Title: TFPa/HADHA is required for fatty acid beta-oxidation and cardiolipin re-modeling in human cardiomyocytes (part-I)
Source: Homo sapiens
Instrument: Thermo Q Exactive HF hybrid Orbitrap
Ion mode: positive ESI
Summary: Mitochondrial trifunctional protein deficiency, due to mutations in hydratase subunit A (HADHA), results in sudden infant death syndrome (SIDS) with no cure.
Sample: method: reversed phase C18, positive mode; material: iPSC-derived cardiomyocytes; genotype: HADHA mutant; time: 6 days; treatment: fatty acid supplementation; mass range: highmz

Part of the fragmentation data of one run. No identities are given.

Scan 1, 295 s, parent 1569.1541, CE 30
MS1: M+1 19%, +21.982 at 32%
MZ | INTENSITY
----- | -----
86.0964 | 13
124.9998 | 8
184.0733 | 100
185.0767 | 17
186.0777 | 6
758.5682 | 2
759.5722 | 5
760.5739 | 5
809.5887 | 4
810.5923 | 4
1569.1567 | 6

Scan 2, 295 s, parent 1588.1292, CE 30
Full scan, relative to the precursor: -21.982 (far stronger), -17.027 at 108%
MZ | INTENSITY
----- | -----
71.0730 | 7
81.0698 | 5
86.0964 | 65
91.0542 | 4
95.0853 | 13
146.9819 | 100
184.0734 | 23
198.0883 | 6
304.2004 | 13
339.2896 | 6
575.5017 | 16
597.4825 | 45
647.5016 | 63
653.5480 | 6
654.5490 | 14
710.3498 | 7
721.4820 | 27
771.4942 | 22
780.4043 | 5
780.5507 | 95
830.5667 | 90
1588.1355 | 23

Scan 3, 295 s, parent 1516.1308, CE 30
MZ | INTENSITY
----- | -----
86.0964 | 11
124.9998 | 5
184.0732 | 100
758.5687 | 25
1516.1304 | 8

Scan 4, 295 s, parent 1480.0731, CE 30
MZ | INTENSITY
----- | -----
86.0964 | 8
124.9997 | 4
184.0733 | 100
185.0768 | 6
304.2003 | 4
712.2067 | 3
732.5609 | 7
733.5555 | 5
758.5647 | 5
759.5688 | 6

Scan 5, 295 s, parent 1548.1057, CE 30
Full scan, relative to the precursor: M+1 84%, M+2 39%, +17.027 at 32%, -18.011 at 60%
MZ | INTENSITY
----- | -----
86.0966 | 10
124.9996 | 4
184.0733 | 100
304.2187 | 3
758.5687 | 15
759.5697 | 2
790.5695 | 4

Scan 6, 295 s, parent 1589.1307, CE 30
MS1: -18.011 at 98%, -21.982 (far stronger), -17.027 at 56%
MZ | INTENSITY
----- | -----
71.0728 | 5
86.0966 | 53
95.0851 | 5
146.9819 | 100
184.0730 | 14
304.1891 | 6
304.2297 | 7
575.5046 | 7
576.5084 | 5
597.4893 | 34
598.4867 | 18
647.5012 | 41
648.5060 | 39
721.4777 | 19
722.4797 | 14
771.4869 | 20
772.4931 | 13
780.5507 | 63
781.5540 | 51
830.5685 | 57
831.5674 | 58
1589.1344 | 25

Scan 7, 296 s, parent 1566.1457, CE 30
MZ | INTENSITY
----- | -----
86.0964 | 10
124.9999 | 5
184.0733 | 100
758.5689 | 8
808.5846 | 8
1566.1455 | 4

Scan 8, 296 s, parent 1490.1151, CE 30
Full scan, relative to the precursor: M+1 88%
MZ | INTENSITY
----- | -----
86.0964 | 10
124.9998 | 5
184.0733 | 100
732.5532 | 14
758.5683 | 14
1490.1146 | 10

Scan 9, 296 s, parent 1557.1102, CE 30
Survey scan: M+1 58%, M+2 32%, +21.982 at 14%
MZ | INTENSITY
----- | -----
86.0965 | 10
124.9999 | 4
184.0734 | 100
185.0767 | 5
304.1888 | 2
304.2291 | 3
808.5840 | 13
809.5905 | 9

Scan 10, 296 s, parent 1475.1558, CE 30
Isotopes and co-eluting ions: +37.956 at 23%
MZ | INTENSITY
----- | -----
86.0964 | 11
124.9999 | 6
184.0734 | 100
185.0767 | 7
718.5999 | 3
758.5706 | 3
759.5801 | 3

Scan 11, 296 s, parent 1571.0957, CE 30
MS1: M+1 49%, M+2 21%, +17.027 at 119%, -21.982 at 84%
MZ | INTENSITY
----- | -----
86.0965 | 12
124.9998 | 4
146.9821 | 3
184.0734 | 100
185.0768 | 14
186.0778 | 5
304.2128 | 5
758.5710 | 10
759.5742 | 10

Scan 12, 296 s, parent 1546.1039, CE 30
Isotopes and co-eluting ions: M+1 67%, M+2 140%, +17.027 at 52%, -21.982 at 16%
MZ | INTENSITY
----- | -----
86.0965 | 9
124.9997 | 5
184.0734 | 100
185.0770 | 4
304.2098 | 5
758.5714 | 18

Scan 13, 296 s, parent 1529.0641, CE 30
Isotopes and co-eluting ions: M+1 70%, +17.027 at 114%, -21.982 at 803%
MZ | INTENSITY
----- | -----
71.0729 | 4
86.0965 | 54
95.0858 | 4
124.9996 | 12
146.9818 | 61
184.0733 | 100
185.0773 | 4
198.0888 | 10
304.1898 | 5
304.2290 | 6
478.3296 | 5
479.3326 | 3
502.3254 | 11
575.5020 | 12
597.4850 | 28
598.4849 | 14
721.4830 | 21
722.4797 | 13
759.5750 | 6
780.5502 | 81
781.5543 | 40
1149.8265 | 4

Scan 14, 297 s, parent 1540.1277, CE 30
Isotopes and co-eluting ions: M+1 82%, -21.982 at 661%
MZ | INTENSITY
----- | -----
86.0964 | 14
124.9998 | 5
146.9818 | 7
184.0733 | 100
198.0890 | 2
597.4860 | 2
598.4900 | 3
758.5692 | 9
780.5507 | 3
781.5541 | 6
782.5665 | 13
1540.1282 | 6

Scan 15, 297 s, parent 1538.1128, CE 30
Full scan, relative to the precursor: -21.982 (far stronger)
MZ | INTENSITY
----- | -----
71.0731 | 5
81.0699 | 5
86.0965 | 30
86.7238 | 3
95.0853 | 5
109.1012 | 3
146.9818 | 66
184.0732 | 7
198.0888 | 6
465.2383 | 3
575.5037 | 17
597.4853 | 51
721.4778 | 30
772.5849 | 3
780.5515 | 100
1538.1154 | 13

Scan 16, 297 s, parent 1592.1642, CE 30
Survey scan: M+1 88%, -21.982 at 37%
MZ | INTENSITY
----- | -----
86.0964 | 12
124.9999 | 5
184.0733 | 100
758.5681 | 9
834.6015 | 10
1592.1613 | 6

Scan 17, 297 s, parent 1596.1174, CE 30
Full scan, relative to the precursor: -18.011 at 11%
MZ | INTENSITY
----- | -----
86.0964 | 8
124.9997 | 4
184.0733 | 100
304.2207 | 3
758.5699 | 21

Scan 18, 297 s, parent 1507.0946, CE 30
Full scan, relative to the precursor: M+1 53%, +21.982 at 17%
MZ | INTENSITY
----- | -----
86.0965 | 9
125.0000 | 4
184.0734 | 100
185.0772 | 5
758.5687 | 12
759.5719 | 8

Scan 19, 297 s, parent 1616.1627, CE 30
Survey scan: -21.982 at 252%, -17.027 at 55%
MZ | INTENSITY
----- | -----
86.0966 | 17
124.9998 | 6
184.0735 | 100
185.0771 | 5
304.2258 | 5
808.5884 | 10
809.5928 | 11

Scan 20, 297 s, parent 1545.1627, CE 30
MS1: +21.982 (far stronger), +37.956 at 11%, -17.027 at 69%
MZ | INTENSITY
----- | -----
86.0964 | 16
87.0997 | 2
104.1068 | 3
125.0001 | 6
184.0734 | 100
185.0771 | 19
186.0776 | 5
304.2167 | 3
758.5652 | 2
759.5681 | 5
760.5711 | 5
784.5831 | 2
785.5869 | 5
786.5889 | 5
1545.1462 | 8

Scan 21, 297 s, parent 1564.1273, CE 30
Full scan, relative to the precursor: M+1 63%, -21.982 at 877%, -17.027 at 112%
MZ | INTENSITY
----- | -----
71.0730 | 6
81.0699 | 12
86.0966 | 65
95.0857 | 6
146.9819 | 100
184.0735 | 59
198.0892 | 14
304.1984 | 15
304.2366 | 5
575.5012 | 12
597.4855 | 42
598.4914 | 5
601.5205 | 5
623.4985 | 20
721.4744 | 19
722.4848 | 5
747.4915 | 14
780.5522 | 84
781.5524 | 15
782.5693 | 5
806.5640 | 48
1564.1053 | 14

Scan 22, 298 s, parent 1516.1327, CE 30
MZ | INTENSITY
----- | -----
86.0965 | 10
124.9999 | 5
184.0734 | 100
758.5690 | 22
1516.1299 | 7

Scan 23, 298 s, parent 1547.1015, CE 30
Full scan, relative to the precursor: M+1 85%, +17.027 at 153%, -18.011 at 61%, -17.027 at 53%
MZ | INTENSITY
----- | -----
86.0965 | 11
125.0002 | 4
146.9820 | 6
184.0734 | 100
185.0770 | 9
186.0780 | 3
304.2179 | 4
758.5702 | 8
759.5732 | 10

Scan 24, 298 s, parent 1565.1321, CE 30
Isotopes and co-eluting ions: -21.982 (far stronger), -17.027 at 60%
MZ | INTENSITY
----- | -----
71.0728 | 9
81.0698 | 9
86.0964 | 55
95.0857 | 9
146.9818 | 100
184.0738 | 44
198.0894 | 11
304.2001 | 9
575.5021 | 9
597.4858 | 25
598.4879 | 19
623.5032 | 23
624.5085 | 17
721.4755 | 19
722.4770 | 13
747.4861 | 13
748.4921 | 10
780.5515 | 54
781.5550 | 46
806.5623 | 43
807.5686 | 40
1565.1321 | 22

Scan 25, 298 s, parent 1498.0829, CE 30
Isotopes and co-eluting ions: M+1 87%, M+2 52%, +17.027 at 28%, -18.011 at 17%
MZ | INTENSITY
----- | -----
86.0965 | 8
124.9999 | 3
184.0734 | 100
758.5695 | 24

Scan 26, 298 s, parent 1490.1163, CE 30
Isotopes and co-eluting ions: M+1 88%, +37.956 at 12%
MZ | INTENSITY
----- | -----
86.0965 | 11
125.0000 | 5
184.0734 | 100
732.5529 | 10
758.5685 | 11
1490.1168 | 7

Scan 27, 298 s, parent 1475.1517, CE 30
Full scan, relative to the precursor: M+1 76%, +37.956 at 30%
MZ | INTENSITY
----- | -----
86.0964 | 9
125.0002 | 5
184.0734 | 100
304.1941 | 3
717.5869 | 4
758.5728 | 7

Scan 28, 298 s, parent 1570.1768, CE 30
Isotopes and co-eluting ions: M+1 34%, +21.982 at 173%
MZ | INTENSITY
----- | -----
86.0965 | 14
124.9999 | 7
184.0734 | 100
185.0769 | 12
186.0784 | 3
784.5840 | 6
785.5882 | 10
786.5920 | 6
1570.1667 | 7

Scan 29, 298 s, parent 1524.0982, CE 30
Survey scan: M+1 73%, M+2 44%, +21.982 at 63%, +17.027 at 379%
MZ | INTENSITY
----- | -----
86.0964 | 10
124.9999 | 5
184.0734 | 100
784.5872 | 17

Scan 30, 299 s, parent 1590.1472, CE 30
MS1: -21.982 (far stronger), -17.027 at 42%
MZ | INTENSITY
----- | -----
71.0731 | 3
81.0700 | 6
86.0965 | 39
89.6149 | 3
95.0856 | 7
123.1168 | 2
146.9818 | 74
184.0736 | 26
198.0901 | 5
304.1896 | 5
304.2306 | 3
465.2407 | 2
601.5195 | 16
623.5009 | 61
712.0289 | 2
747.4911 | 31
780.5440 | 4
798.5997 | 3
806.5673 | 100
1590.1367 | 12
